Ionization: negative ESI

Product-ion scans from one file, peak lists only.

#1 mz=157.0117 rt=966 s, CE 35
# top [above 50% of base peak]
89.0243

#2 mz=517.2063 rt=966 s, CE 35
# top [above 50% of base peak]
319.1914, 401.1943, 437.1942, 457.1841, 499.1946
# high [20-50%]
359.1836, 455.2047, 458.1876, 473.2152
# mid [5-20%]
320.1948, 337.1422, 339.1575, 357.1684, 383.1837, 387.9657, 393.2042, 397.1996, 402.1979, 409.1993, 411.1785, 413.1940, 438.1975, 448.8604, 474.2185, 500.1981
# low [below 5%]
197.0065, 301.1808, 353.1733, 360.1876, 361.2019, 384.1874, 399.1784, 410.2024, 439.1733, 456.2079, 470.8686

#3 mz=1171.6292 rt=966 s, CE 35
# top [above 50% of base peak]
977.5282, 978.0296, 1153.6157, 1154.1147
# high [20-50%]
962.5228, 963.0246, 978.5307, 1036.5667, 1147.6158, 1148.1165, 1148.6171, 1154.6146, 1156.6208, 1157.1216
# mid [5-20%]
636.3724, 666.3824, 667.3865, 900.4803, 963.5249, 969.0204, 969.5195, 979.0314, 1037.5690, 1041.5575, 1042.0570, 1042.5530, 1139.1060, 1141.6116, 1142.1123, 1142.6121, 1149.1145, 1150.6151, 1151.6196, 1155.1134, 1157.6219
# low [below 5%]
1038.5715

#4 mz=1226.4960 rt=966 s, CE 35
# top [above 50% of base peak]
1208.4844
# high [20-50%]
978.3471, 1209.4858
# mid [5-20%]
637.2612, 766.3048, 864.3066, 881.3319, 979.3487, 1191.4622
# low [below 5%]
882.3337, 898.3572, 995.3729, 1114.4027, 1136.3849, 1180.3483, 1190.4747, 1211.6028

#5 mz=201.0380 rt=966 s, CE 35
# top [above 50% of base peak]
89.0242
# low [below 5%]
90.0273, 139.1122, 156.1026, 183.1021

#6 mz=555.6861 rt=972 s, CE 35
# top [above 50% of base peak]
546.6795
# high [20-50%]
547.1809
# mid [5-20%]
283.1412, 380.1572, 547.6819
# low [below 5%]
265.1306, 381.1610, 537.6744, 538.1728

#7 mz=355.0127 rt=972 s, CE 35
# top [above 50% of base peak]
311.0222
# high [20-50%]
337.0019
# mid [5-20%]
278.9600, 293.0122, 312.0247, 338.0039
# low [below 5%]
286.9696, 294.0139

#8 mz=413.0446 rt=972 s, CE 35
# top [above 50% of base peak]
345.0565
# mid [5-20%]
344.9836, 346.0600
# low [below 5%]
368.9949

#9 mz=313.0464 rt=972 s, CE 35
# top [above 50% of base peak]
277.0693
# mid [5-20%]
255.0874, 278.0726
# low [below 5%]
268.1190

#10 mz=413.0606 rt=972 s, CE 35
# top [above 50% of base peak]
345.0724
# high [20-50%]
298.0717, 345.1315
# mid [5-20%]
319.1318, 344.9275, 346.0751
# low [below 5%]
276.9402, 284.0559, 286.9694, 299.0751, 327.0620, 346.1345, 368.9759, 395.0495

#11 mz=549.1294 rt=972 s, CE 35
# top [above 50% of base peak]
505.1387, 531.1179
# high [20-50%]
487.1282
# mid [5-20%]
345.0662, 403.1074, 413.0442, 461.1510, 481.0311, 506.1423, 532.1215
# low [below 5%]
443.1398, 462.1527, 488.1302, 489.1219, 502.9391, 513.1075

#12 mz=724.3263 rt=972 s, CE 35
# top [above 50% of base peak]
715.3186
# high [20-50%]
706.3129, 715.8199
# mid [5-20%]
633.2796, 633.7802, 642.2835, 642.7872, 700.3124, 700.8132, 706.8150, 707.3154, 716.3204
# low [below 5%]
485.2363, 593.2870, 651.2911, 651.7937, 709.3176, 709.8211

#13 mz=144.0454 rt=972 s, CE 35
# top [above 50% of base peak]
100.9335
# mid [5-20%]
75.0086, 83.0503, 99.9453, 102.0559
# low [below 5%]
98.9385, 99.0447, 100.0763, 101.0603, 115.0394, 126.0554

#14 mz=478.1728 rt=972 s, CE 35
# top [above 50% of base peak]
302.1400
# high [20-50%]
410.8796, 418.1635, 431.9928, 432.8932
# mid [5-20%]
175.0252, 287.1169, 303.1436, 342.8903, 343.0910, 409.8763, 410.9325, 419.1675, 459.8299, 460.1621
# low [below 5%]
342.9132, 404.8169, 410.8116, 415.9166, 432.9966, 461.1656

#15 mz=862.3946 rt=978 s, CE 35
# top [above 50% of base peak]
844.3829
# high [20-50%]
827.3570, 845.3848
# mid [5-20%]
747.3671, 828.3597
# low [below 5%]
826.3736

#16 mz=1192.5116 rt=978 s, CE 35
# top [above 50% of base peak]
1174.4998
# high [20-50%]
827.3567, 1156.4897, 1175.5024
# mid [5-20%]
747.3680, 828.3597, 1157.4926
# low [below 5%]
1012.4367

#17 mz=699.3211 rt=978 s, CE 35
# top [above 50% of base peak]
655.2935
# mid [5-20%]
656.2965, 681.3090
# low [below 5%]
370.1619, 570.2772, 637.2827, 682.3123

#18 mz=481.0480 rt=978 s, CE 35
# top [above 50% of base peak]
367.0542, 413.0598
# high [20-50%]
385.0648
# mid [5-20%]
345.0724, 368.0570, 414.0635, 463.0368
# low [below 5%]
237.0664, 305.0999, 345.1315, 386.0679, 412.9138, 434.8978, 463.2102

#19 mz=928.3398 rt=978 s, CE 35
# top [above 50% of base peak]
910.3286
# high [20-50%]
796.2860, 911.3313
# mid [5-20%]
420.1496, 442.1312, 743.2316, 797.2883, 893.3017, 908.3333
# low [below 5%]
460.1427, 464.1133, 725.2240, 742.2748, 894.3044

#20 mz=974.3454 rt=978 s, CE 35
# top [above 50% of base peak]
928.3390
# high [20-50%]
929.3421, 938.2939
# mid [5-20%]
939.2981
# low [below 5%]
937.2891

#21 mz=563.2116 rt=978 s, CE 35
# top [above 50% of base peak]
495.2229
# high [20-50%]
387.1783, 496.2261
# mid [5-20%]
319.1909, 517.2048
# low [below 5%]
320.1940, 388.1818, 495.9214

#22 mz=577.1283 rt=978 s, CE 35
# top [above 50% of base peak]
533.1376
# high [20-50%]
435.0647, 475.0958, 489.1478
# mid [5-20%]
233.0795, 277.0699, 299.0520, 417.0546, 440.8890, 508.8770, 534.1413
# low [below 5%]
304.9140, 317.0621, 431.1064, 436.0684, 472.1271, 476.0997, 490.1509, 493.1062, 517.2048, 518.2079, 557.1223

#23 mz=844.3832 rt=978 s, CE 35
# top [above 50% of base peak]
827.3567
# high [20-50%]
828.3596
# mid [5-20%]
398.1678, 809.3460, 826.3725
# low [below 5%]
810.3489

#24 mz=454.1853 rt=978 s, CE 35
# top [above 50% of base peak]
201.1135
# high [20-50%]
270.0749, 395.1112
# mid [5-20%]
125.0975, 202.1168, 408.1795, 426.1903
# low [below 5%]
168.0432, 224.0693, 386.8585, 396.1148

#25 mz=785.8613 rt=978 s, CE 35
# top [above 50% of base peak]
763.8465, 764.3477
# high [20-50%]
764.8485
# mid [5-20%]
713.3227, 713.8241, 732.8372, 735.3355, 735.8374, 741.8332, 742.3356, 754.8420, 755.3437, 755.8467, 776.8534
# low [below 5%]
714.3233, 726.3288, 726.8331, 736.3390, 742.8357, 745.8419, 767.8487, 777.3549

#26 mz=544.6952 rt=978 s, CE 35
# top [above 50% of base peak]
535.6887
# high [20-50%]
380.1572, 536.1901
# mid [5-20%]
283.1411, 494.1997, 526.6835, 527.1837, 536.6914
# low [below 5%]
332.1250, 381.1619, 397.1837, 461.1670, 527.6843, 535.1967

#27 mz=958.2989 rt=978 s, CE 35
# top [above 50% of base peak]
922.3221
# high [20-50%]
923.3267, 941.2579
# mid [5-20%]
924.2345
# low [below 5%]
697.1725, 829.2299, 913.2608, 915.2755

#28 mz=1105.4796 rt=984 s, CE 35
# top [above 50% of base peak]
1087.4679
# high [20-50%]
1088.4709
# mid [5-20%]
747.3666, 827.3567, 1069.4569, 1070.4604
# low [below 5%]
828.3597

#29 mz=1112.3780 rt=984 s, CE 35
# top [above 50% of base peak]
695.1920, 1094.3666
# high [20-50%]
598.1757, 1076.3561, 1095.3684
# mid [5-20%]
483.1495, 581.1503, 696.1947, 713.2023, 730.2298
# low [below 5%]
354.1074, 501.1601, 615.2026, 677.1823, 712.2176, 1077.3534

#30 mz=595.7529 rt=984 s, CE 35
# top [above 50% of base peak]
586.7463
# high [20-50%]
577.7411, 587.2477
# mid [5-20%]
578.2424, 587.7494
# low [below 5%]
298.1153, 346.1366, 398.1682, 505.7147, 514.7203, 578.7431

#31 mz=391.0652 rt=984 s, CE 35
# top [above 50% of base peak]
193.0505
# high [20-50%]
215.0324, 322.8859, 331.0432, 373.0538, 374.1718
# mid [5-20%]
192.0427, 194.0537, 197.0065, 233.0453, 235.0611, 302.0407, 322.9046, 322.9424, 329.0638, 359.0379, 374.0600
# low [below 5%]
161.0241, 191.0347, 223.0610, 247.0610, 255.0276, 257.0431, 265.0716, 293.0665, 322.9650, 322.9894, 332.0472, 341.0275, 344.8653, 357.1452, 362.9563

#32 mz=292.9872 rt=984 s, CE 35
# top [above 50% of base peak]
157.0117
# mid [5-20%]
89.0245, 224.9744, 224.9866, 224.9991, 246.9204, 246.9923, 247.8936, 248.8983, 264.9309
# low [below 5%]
112.9853, 124.0070, 158.0150, 198.9754, 203.9036, 224.8825, 224.9386

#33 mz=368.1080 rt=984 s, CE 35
# top [above 50% of base peak]
324.1174
# high [20-50%]
276.1506
# mid [5-20%]
320.1404, 325.1205
# low [below 5%]
231.9675, 277.1541, 300.9025

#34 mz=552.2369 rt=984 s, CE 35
# top [above 50% of base peak]
543.2304
# high [20-50%]
534.2252, 543.7319
# mid [5-20%]
241.0944, 534.7265, 544.2332
# low [below 5%]
259.1051, 398.1677, 413.1746, 535.2272

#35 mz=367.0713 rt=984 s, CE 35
# top [above 50% of base peak]
321.0652
# mid [5-20%]
231.9673, 322.0687
# low [below 5%]
213.0075, 263.0234

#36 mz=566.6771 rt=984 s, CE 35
# top [above 50% of base peak]
557.6705
# high [20-50%]
283.1413, 558.1718
# mid [5-20%]
265.1307, 380.1571, 398.1677, 483.1497, 556.6722, 558.6726
# low [below 5%]
284.1439, 332.1251, 495.1837, 501.1587, 523.1410, 548.6645

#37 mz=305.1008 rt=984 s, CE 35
# top [above 50% of base peak]
219.1023, 237.1130, 259.0949
# high [20-50%]
174.9558
# mid [5-20%]
109.0656, 129.0554, 153.0554, 175.1125, 179.0711, 201.0530, 220.1057, 238.1163, 260.0983
# low [below 5%]
107.0500, 146.9608, 151.0374, 276.9187

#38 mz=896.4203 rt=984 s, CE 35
# top [above 50% of base peak]
832.4200, 866.4074
# high [20-50%]
802.4088
# mid [5-20%]
791.3756, 803.4139, 814.4106, 833.4225, 867.4104, 878.4070
# low [below 5%]
848.3952

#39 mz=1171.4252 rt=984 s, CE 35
# top [above 50% of base peak]
871.3204, 893.3018, 1153.4139
# high [20-50%]
524.2119, 872.3252, 894.3048, 1154.4193
# mid [5-20%]
420.1488, 481.2070, 543.1806, 581.2338, 592.2387, 774.3047, 911.3124, 1039.3740, 1096.3918, 1151.4164
# low [below 5%]
565.1644, 603.2163, 649.2595, 671.2416, 796.2844, 889.3308, 957.3311, 985.3558, 986.3247, 1040.3735, 1097.3997, 1152.4174

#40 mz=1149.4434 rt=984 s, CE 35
# top [above 50% of base peak]
871.3199, 1131.4319
# high [20-50%]
1132.4355
# mid [5-20%]
524.2115, 581.2331, 849.3382, 872.3229
# low [below 5%]
398.1671, 420.1503, 481.2069, 525.2154, 592.2377, 649.2599, 774.3037, 850.3400, 853.3109, 889.3297, 1113.4247
